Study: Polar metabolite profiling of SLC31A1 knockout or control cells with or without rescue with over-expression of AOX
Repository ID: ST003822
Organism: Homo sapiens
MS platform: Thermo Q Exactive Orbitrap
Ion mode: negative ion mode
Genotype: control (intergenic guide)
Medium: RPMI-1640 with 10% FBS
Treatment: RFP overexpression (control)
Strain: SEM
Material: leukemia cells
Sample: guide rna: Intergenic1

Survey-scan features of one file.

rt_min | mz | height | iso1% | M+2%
0.08 | 145.014 | 3.1e5 | - | -
0.22 | 80.965 | 4.7e5 | - | -
0.24 | 145.014 | 2.9e5 | - | -
0.29 | 91.022 | 3.6e5 | - | -
0.31 | 121.030 | 3.1e5 | - | -
0.36 | 80.965 | 5.0e5 | - | -
0.36 | 128.035 | 5.0e5 | - | -
0.36 | 145.014 | 3.0e5 | - | -
0.50 | 91.022 | 3.7e5 | - | -
0.60 | 145.014 | 3.0e5 | - | -
0.67 | 80.965 | 4.8e5 | - | -
0.79 | 121.030 | 3.1e5 | - | -
0.81 | 128.035 | 5.0e5 | - | -
0.81 | 129.019 | 4.5e5 | - | -
0.84 | 80.965 | 5.0e5 | - | -
0.84 | 91.022 | 3.9e5 | - | -
0.93 | 145.014 | 3.0e5 | - | -
1.01 | 129.020 | 4.2e5 | - | -
1.19 | 91.022 | 3.8e5 | - | -
1.21 | 80.965 | 4.9e5 | - | -
1.32 | 91.022 | 3.8e5 | - | -
1.45 | 819.524 | 2.2e5 | 54 | -
1.45 | 865.510 | 1.9e5 | 60 | -
1.45 | 867.524 | 1.4e5 | 42 | -
1.45 | 821.539 | 1.1e5 | 36 | -
1.47 | 534.303 | 8.7e4 | 27 | -
1.48 | 747.522 | 3.9e5 | - | -
1.48 | 484.306 | 2.6e5 | 29 | -
1.48 | 837.556 | 2.1e5 | - | -
1.48 | 811.538 | 1.6e5 | - | -
1.48 | 775.555 | 1.3e5 | - | -
1.48 | 773.540 | 1.1e5 | - | -
1.49 | 654.305 | 9.9e5 | 28 | -
1.49 | 339.201 | 2.5e5 | 31 | -
1.49 | 626.274 | 1.5e5 | - | -
1.49 | 465.305 | 7.5e4 | - | -
1.50 | 311.169 | 1.4e6 | 17 | -
1.50 | 325.185 | 1.3e6 | 16 | -
1.50 | 883.542 | 7.0e5 | 59 | -
1.50 | 789.555 | 6.3e5 | 41 | -
1.50 | 297.154 | 5.9e5 | - | -
1.50 | 836.552 | 4.2e5 | - | -
1.50 | 834.534 | 4.0e5 | 75 | -
1.50 | 145.014 | 3.8e5 | - | -
1.50 | 786.536 | 3.6e5 | 60 | -
1.50 | 748.534 | 3.5e5 | - | -
1.50 | 861.557 | 3.1e5 | 58 | -
1.50 | 810.534 | 2.9e5 | - | -
1.50 | 838.567 | 2.7e5 | - | -
1.50 | 911.571 | 1.5e5 | - | -
1.50 | 98.398 | 1.3e5 | - | -
1.50 | 761.523 | 1.3e5 | - | -
1.50 | 813.554 | 1.1e5 | - | -
1.50 | 298.943 | 9.8e4 | - | -
1.50 | 864.576 | 9.5e4 | - | -
1.50 | 859.541 | 8.5e4 | - | -
1.50 | 945.363 | 8.4e4 | - | -
1.50 | 282.280 | 8.3e4 | - | -
1.50 | 392.762 | 7.6e4 | - | -
1.52 | 788.551 | 1.3e6 | - | -
1.52 | 760.520 | 3.5e5 | - | -
1.52 | 312.291 | 3.2e5 | - | -
1.52 | 857.526 | 2.4e5 | - | -
1.52 | 863.572 | 2.3e5 | - | -
1.52 | 888.574 | 2.3e5 | 46 | -
1.52 | 393.769 | 1.5e5 | - | -
1.52 | 434.310 | 1.3e5 | - | -
1.52 | 913.587 | 1.2e5 | - | -
1.52 | 122.991 | 1.1e5 | - | -
1.54 | 269.249 | 2.2e5 | - | -
1.55 | 155.993 | 1.4e6 | - | -
1.55 | 265.029 | 1.2e6 | 10 | -
1.55 | 275.980 | 7.1e5 | - | -
1.55 | 260.993 | 7.0e5 | 14 | -
1.55 | 722.518 | 5.4e5 | 35 | -
1.55 | 281.249 | 4.9e5 | - | -
1.55 | 764.530 | 4.5e5 | - | -
1.55 | 767.550 | 4.4e5 | - | -
1.55 | 750.551 | 4.3e5 | - | -
1.55 | 284.260 | 3.7e5 | - | -
1.55 | 365.991 | 3.1e5 | - | -
1.55 | 742.543 | 2.9e5 | - | -
1.55 | 94.753 | 2.2e5 | - | -
1.55 | 337.013 | 1.7e5 | - | -
1.55 | 309.985 | 1.7e5 | - | -
1.55 | 749.538 | 1.6e5 | - | -
1.55 | 378.804 | 1.6e5 | - | -
1.55 | 839.571 | 1.3e5 | - | -
1.55 | 154.984 | 1.3e5 | - | -
1.55 | 225.010 | 1.2e5 | - | -
1.55 | 154.963 | 1.1e5 | - | -
1.55 | 298.157 | 1.1e5 | - | -
1.55 | 746.516 | 1.1e5 | - | -
1.55 | 278.983 | 1.0e5 | - | -
1.55 | 288.016 | 9.9e4 | - | -
1.55 | 344.980 | 9.7e4 | - | -
1.55 | 277.991 | 8.7e4 | - | -
1.55 | 94.996 | 8.4e4 | - | -
1.55 | 394.271 | 8.1e4 | - | -
1.55 | 119.035 | 8.0e4 | - | -
1.57 | 248.080 | 2.6e5 | - | -
1.57 | 426.993 | 2.4e5 | - | -
1.57 | 382.999 | 2.4e5 | - | -
1.57 | 366.983 | 2.1e5 | - | -
1.57 | 229.987 | 1.3e5 | - | -
1.57 | 363.979 | 1.3e5 | - | -
1.57 | 289.024 | 1.2e5 | - | -
1.57 | 316.012 | 1.2e5 | - | -
1.57 | 289.980 | 9.7e4 | - | -
1.57 | 328.287 | 8.4e4 | - | -
1.57 | 347.035 | 1.6e6 | 16 | -
1.57 | 766.547 | 8.6e5 | - | -
1.57 | 276.988 | 8.6e5 | - | -
1.57 | 180.013 | 7.7e5 | - | -
1.57 | 224.003 | 4.8e5 | - | -
1.57 | 447.136 | 4.6e5 | 15 | -
1.57 | 420.034 | 4.4e5 | - | -
1.57 | 391.025 | 4.2e5 | - | -
1.57 | 305.019 | 3.3e5 | - | -
1.57 | 168.966 | 2.9e5 | - | -
1.57 | 185.969 | 2.7e5 | - | -
1.57 | 751.555 | 2.7e5 | - | -
1.57 | 154.997 | 2.4e5 | - | -
1.57 | 765.533 | 2.2e5 | - | -
1.57 | 257.990 | 2.2e5 | - | -
1.57 | 105.751 | 2.1e5 | - | -
1.57 | 290.991 | 2.1e5 | - | -
1.57 | 388.062 | 1.8e5 | - | -
1.57 | 894.592 | 1.8e5 | - | -
1.57 | 108.003 | 1.8e5 | - | -
1.57 | 738.512 | 1.7e5 | - | -
1.57 | 815.033 | 1.6e5 | - | -
1.57 | 892.577 | 1.6e5 | - | -
1.57 | 768.556 | 1.6e5 | - | -
1.57 | 774.546 | 1.5e5 | - | -
1.57 | 135.986 | 1.5e5 | - | -
1.57 | 179.018 | 1.5e5 | - | -
1.57 | 743.547 | 1.4e5 | - | -
1.57 | 277.976 | 1.2e5 | - | -
1.57 | 341.061 | 1.2e5 | - | -
1.57 | 716.528 | 1.1e5 | - | -
1.57 | 282.252 | 1.1e5 | - | -
1.57 | 182.028 | 1.0e5 | - | -
1.57 | 724.529 | 9.3e4 | - | -
1.57 | 303.233 | 8.5e4 | - | -
1.57 | 106.996 | 7.7e4 | - | -
1.59 | 408.981 | 8.7e5 | 23 | -
1.59 | 308.981 | 8.1e5 | - | -
1.59 | 259.984 | 3.3e5 | - | -
1.59 | 239.129 | 1.1e5 | - | -
1.59 | 253.217 | 1.0e5 | - | -
1.60 | 846.595 | 1.2e6 | - | -
1.60 | 868.578 | 5.2e5 | 59 | -
1.60 | 212.003 | 4.6e5 | - | -
1.60 | 798.255 | 3.6e5 | 58 | -
1.60 | 227.202 | 3.6e5 | - | -
1.60 | 244.009 | 2.7e5 | - | -
1.60 | 843.567 | 2.5e5 | - | -
1.60 | 866.562 | 2.1e5 | - | -
1.60 | 872.607 | 2.1e5 | 53 | -
1.60 | 318.999 | 2.0e5 | - | -
1.60 | 896.608 | 2.0e5 | - | -
1.60 | 241.218 | 1.9e5 | - | -
1.60 | 334.002 | 1.6e5 | - | -
1.60 | 851.007 | 1.5e5 | - | -
1.60 | 854.599 | 1.5e5 | - | -
1.60 | 351.005 | 1.5e5 | - | -
1.60 | 150.015 | 1.4e5 | - | -
1.60 | 353.975 | 1.4e5 | - | -
1.60 | 426.988 | 1.3e5 | - | -
1.60 | 776.561 | 1.3e5 | - | -
1.60 | 233.155 | 1.2e5 | - | -
1.60 | 816.543 | 1.2e5 | - | -
1.60 | 294.983 | 1.1e5 | - | -
1.60 | 828.580 | 1.1e5 | - | -
1.60 | 230.995 | 1.1e5 | - | -
1.60 | 714.512 | 9.2e4 | - | -
1.60 | 349.031 | 9.0e4 | - | -
1.60 | 856.614 | 8.8e4 | - | -
1.60 | 380.978 | 8.6e4 | - | -
1.60 | 249.150 | 7.8e4 | - | -
1.60 | 893.580 | 7.6e4 | - | -
1.62 | 336.328 | 2.2e5 | 29 | -
1.62 | 350.015 | 1.8e5 | - | -
1.62 | 309.171 | 9.1e5 | 15 | -
1.62 | 818.561 | 7.6e5 | 36 | -
1.62 | 847.598 | 5.7e5 | - | -
1.62 | 842.563 | 5.2e5 | - | -
1.62 | 870.593 | 5.1e5 | 71 | -
1.62 | 793.549 | 4.6e5 | - | -
1.62 | 844.578 | 3.2e5 | - | -
1.62 | 274.003 | 2.3e5 | - | -
1.62 | 410.979 | 2.1e5 | - | -
1.62 | 698.563 | 1.4e5 | - | -
1.62 | 239.060 | 1.3e5 | - | -
1.62 | 209.086 | 8.8e4 | - | -
1.62 | 421.038 | 8.6e4 | - | -
1.62 | 699.502 | 8.3e4 | - | -
1.62 | 673.487 | 8.2e4 | - | -
1.62 | 832.575 | 8.2e4 | - | -
1.62 | 257.239 | 7.6e4 | - | -
1.64 | 393.022 | 1.8e5 | - | -
1.65 | 193.091 | 1.0e6 | - | -
1.65 | 778.566 | 1.8e5 | - | -
1.65 | 223.029 | 1.0e5 | - | -
1.65 | 271.228 | 9.8e4 | - | -
1.65 | 213.186 | 9.6e4 | - | -
1.65 | 145.051 | 9.0e4 | - | -
1.65 | 211.134 | 8.0e4 | - | -
1.67 | 185.155 | 1.6e5 | - | -
1.67 | 210.041 | 1.5e5 | - | -
1.67 | 269.140 | 1.4e5 | - | -
1.67 | 806.562 | 1.1e5 | - | -
1.67 | 423.227 | 1.1e5 | - | -
1.67 | 379.202 | 1.1e5 | - | -
1.67 | 71.014 | 9.0e4 | - | -
1.69 | 258.008 | 2.0e5 | - | -
1.69 | 528.273 | 1.9e5 | 31 | -
1.70 | 792.545 | 1.0e6 | - | -
1.70 | 821.580 | 7.8e5 | 33 | -
1.70 | 763.567 | 5.8e5 | - | -
1.70 | 794.556 | 2.3e5 | - | -
1.70 | 205.160 | 1.6e5 | - | -
1.70 | 860.616 | 1.6e5 | - | -
1.70 | 845.582 | 1.4e5 | - | -
1.70 | 153.992 | 1.0e5 | - | -
1.70 | 761.552 | 8.9e4 | - | -
1.72 | 143.072 | 9.5e4 | - | -
1.75 | 498.289 | 1.4e5 | - | -
1.75 | 180.990 | 1.0e5 | - | -
1.75 | 765.574 | 8.2e4 | - | -
1.77 | 764.570 | 2.6e5 | - | -
1.77 | 334.096 | 1.6e5 | - | -
1.80 | 192.049 | 1.1e6 | - | -
1.80 | 423.021 | 1.8e5 | - | -
1.80 | 212.012 | 8.4e4 | - | -
1.80 | 251.483 | 7.7e4 | - | -
1.81 | 333.092 | 8.0e5 | - | -
1.81 | 289.102 | 2.3e5 | - | -
1.81 | 584.359 | 1.8e5 | 46 | -
1.81 | 556.328 | 9.9e4 | 28 | -
1.81 | 239.140 | 7.5e4 | - | -
1.82 | 806.597 | 1.2e5 | - | -
1.82 | 193.052 | 1.1e5 | - | -
1.82 | 226.030 | 9.7e4 | - | -
1.84 | 849.613 | 2.6e5 | - | -
1.87 | 336.013 | 7.8e4 | - | -
1.87 | 112.999 | 7.7e4 | - | -
1.94 | 848.609 | 5.8e5 | - | -
1.94 | 201.114 | 1.1e5 | - | -
1.94 | 850.616 | 9.1e4 | - | -
1.96 | 379.047 | 2.2e5 | - | -
1.96 | 422.921 | 8.7e4 | - | -
1.97 | 456.973 | 2.8e5 | - | -
1.97 | 744.558 | 2.4e5 | - | -
1.97 | 506.979 | 2.0e5 | 20 | -
1.97 | 349.978 | 2.0e5 | - | -
1.97 | 485.992 | 1.8e5 | 23 | -
1.97 | 226.030 | 1.3e5 | - | -
1.97 | 423.035 | 1.2e5 | - | -
1.97 | 94.114 | 9.1e4 | - | -
1.97 | 226.009 | 7.9e4 | - | -
1.97 | 845.582 | 7.7e4 | - | -
1.99 | 422.765 | 8.3e4 | - | -
1.99 | 350.985 | 1.5e5 | - | -
1.99 | 378.811 | 9.5e4 | - | -
1.99 | 752.562 | 8.8e4 | - | -
2.02 | 154.003 | 1.2e5 | - | -
2.02 | 332.975 | 1.1e5 | - | -
2.02 | 226.030 | 9.7e4 | - | -
2.02 | 383.008 | 8.7e4 | - | -
2.02 | 778.569 | 8.3e4 | - | -
2.02 | 194.989 | 7.5e4 | - | -
2.04 | 458.971 | 1.1e5 | - | -
2.04 | 423.021 | 2.1e5 | - | -
2.04 | 379.027 | 1.8e5 | - | -
2.04 | 226.007 | 1.3e5 | - | -
2.04 | 185.987 | 1.0e5 | - | -
2.04 | 154.088 | 9.8e4 | - | -
2.04 | 154.003 | 8.5e4 | - | -
2.04 | 379.200 | 8.2e4 | - | -
2.04 | 416.948 | 8.2e4 | - | -
2.04 | 378.805 | 7.6e4 | - | -
2.06 | 482.255 | 1.0e5 | - | -
2.07 | 242.176 | 8.2e5 | - | -
2.07 | 209.009 | 2.2e5 | - | -
2.07 | 197.996 | 1.5e5 | - | -
2.07 | 272.063 | 1.4e5 | - | -
2.07 | 768.558 | 1.1e5 | - | -
2.07 | 745.562 | 1.1e5 | - | -
2.07 | 334.002 | 1.0e5 | - | -
2.09 | 346.051 | 7.7e5 | 20 | -
2.09 | 135.030 | 4.4e5 | - | -
2.09 | 457.054 | 3.2e5 | - | -
2.09 | 230.986 | 1.3e5 | - | -
2.09 | 243.180 | 1.2e5 | - | -
2.09 | 378.024 | 1.1e5 | - | -
2.09 | 221.082 | 8.1e4 | - | -
2.09 | 172.143 | 7.5e4 | - | -
2.12 | 171.139 | 6.1e5 | - | -
2.12 | 158.127 | 1.6e5 | - | -
2.12 | 212.012 | 1.6e5 | - | -
2.12 | 295.898 | 1.3e5 | - | -
2.14 | 378.957 | 1.3e5 | - | -
2.14 | 303.064 | 8.2e4 | - | -
2.14 | 354.963 | 9.2e4 | - | -
2.14 | 185.119 | 9.1e4 | - | -
2.17 | 157.124 | 1.6e6 | - | -
2.17 | 143.108 | 9.5e5 | - | -
2.17 | 302.061 | 4.7e5 | - | -
2.17 | 279.045 | 3.3e5 | - | -
2.17 | 178.984 | 2.6e5 | - | -
2.17 | 148.988 | 2.4e5 | - | -
2.17 | 226.181 | 1.2e5 | - | -
2.17 | 151.000 | 1.0e5 | - | -
2.19 | 179.056 | 1.7e5 | - | -
2.19 | 323.035 | 1.1e5 | - | -
2.19 | 448.308 | 1.1e5 | - | -
2.22 | 149.000 | 2.6e5 | - | -
2.22 | 141.983 | 2.4e5 | - | -
2.22 | 171.103 | 2.4e5 | - | -
2.22 | 197.013 | 2.2e5 | - | -
2.22 | 277.029 | 1.6e5 | - | -
2.22 | 123.010 | 1.6e5 | - | -
2.22 | 199.983 | 1.3e5 | - | -
2.22 | 162.039 | 1.2e5 | - | -
2.22 | 146.025 | 1.1e5 | - | -
2.22 | 143.980 | 9.0e4 | - | -
2.22 | 668.970 | 8.9e4 | - | -
2.22 | 426.996 | 8.5e4 | - | -
2.22 | 137.941 | 8.4e4 | - | -
2.22 | 254.052 | 8.3e4 | - | -
2.24 | 268.073 | 1.5e5 | - | -
2.24 | 393.982 | 1.0e5 | - | -
2.24 | 570.041 | 9.0e4 | - | -
2.24 | 157.983 | 1.3e6 | - | -
2.24 | 161.036 | 1.3e6 | - | -
2.24 | 199.976 | 8.2e5 | - | -
2.24 | 126.996 | 5.8e5 | - | -
2.24 | 182.046 | 3.1e5 | - | -
2.24 | 201.973 | 2.7e5 | - | -
2.24 | 194.006 | 8.3e4 | - | -
2.24 | 153.031 | 8.3e4 | - | -
2.27 | 125.988 | 7.9e5 | - | -
2.27 | 129.056 | 6.5e5 | - | -
2.27 | 149.000 | 3.0e5 | - | -
2.27 | 156.989 | 2.7e5 | - | -
2.27 | 127.985 | 2.5e5 | - | -
2.27 | 183.103 | 1.2e5 | - | -
2.27 | 182.038 | 1.1e5 | - | -
2.27 | 173.119 | 1.1e5 | - | -
2.27 | 121.998 | 1.0e5 | - | -
2.27 | 222.015 | 7.8e4 | - | -
2.27 | 421.018 | 7.7e4 | - | -
2.29 | 237.052 | 1.5e6 | - | -
2.29 | 129.092 | 7.6e5 | - | -
2.29 | 178.984 | 4.1e5 | - | -
2.29 | 148.988 | 3.6e5 | - | -
2.29 | 661.058 | 3.5e5 | 30 | 15
2.29 | 165.993 | 3.4e5 | - | -
2.29 | 107.061 | 2.4e5 | - | -
2.29 | 259.034 | 1.5e5 | - | -
2.29 | 178.928 | 1.5e5 | - | -
2.29 | 228.161 | 1.4e5 | - | -
2.29 | 475.112 | 1.3e5 | 29 | -
2.29 | 223.980 | 1.1e5 | - | -
2.29 | 153.023 | 1.1e5 | - | -
2.29 | 515.982 | 8.8e4 | 19 | -
2.32 | 136.054 | 2.6e5 | - | -
2.32 | 137.025 | 2.0e5 | - | -
2.32 | 150.039 | 8.2e4 | - | -
2.34 | 381.981 | 4.1e5 | - | -
2.34 | 207.012 | 1.1e5 | - | -
2.34 | 148.944 | 8.2e4 | - | -
2.34 | 84.009 | 8.0e4 | - | -
2.37 | 148.988 | 3.3e5 | - | -
2.37 | 123.010 | 2.4e5 | - | -
2.37 | 179.057 | 2.2e5 | - | -
2.37 | 135.051 | 1.8e5 | - | -
2.37 | 157.087 | 1.8e5 | - | -
2.37 | 130.017 | 1.4e5 | - | -
2.37 | 185.082 | 1.3e5 | - | -
2.37 | 120.995 | 9.9e4 | - | -
2.37 | 158.986 | 7.6e4 | - | -
2.39 | 178.984 | 4.0e5 | - | -
2.39 | 151.998 | 2.8e5 | - | -
2.39 | 236.003 | 2.6e5 | - | -
2.39 | 166.985 | 2.2e5 | - | -
2.39 | 151.001 | 1.7e5 | - | -
2.39 | 149.044 | 1.2e5 | - | -
2.41 | 503.982 | 2.4e5 | 21 | -
2.41 | 413.943 | 1.3e5 | 26 | -
2.42 | 179.989 | 4.0e5 | - | -
2.42 | 133.995 | 3.3e5 | - | -
2.42 | 166.071 | 2.0e5 | - | -
2.42 | 128.993 | 2.0e5 | - | -
2.42 | 192.013 | 1.8e5 | - | -
2.42 | 182.987 | 1.4e5 | - | -
2.42 | 347.018 | 9.2e4 | - | -
2.42 | 279.992 | 9.2e4 | - | -
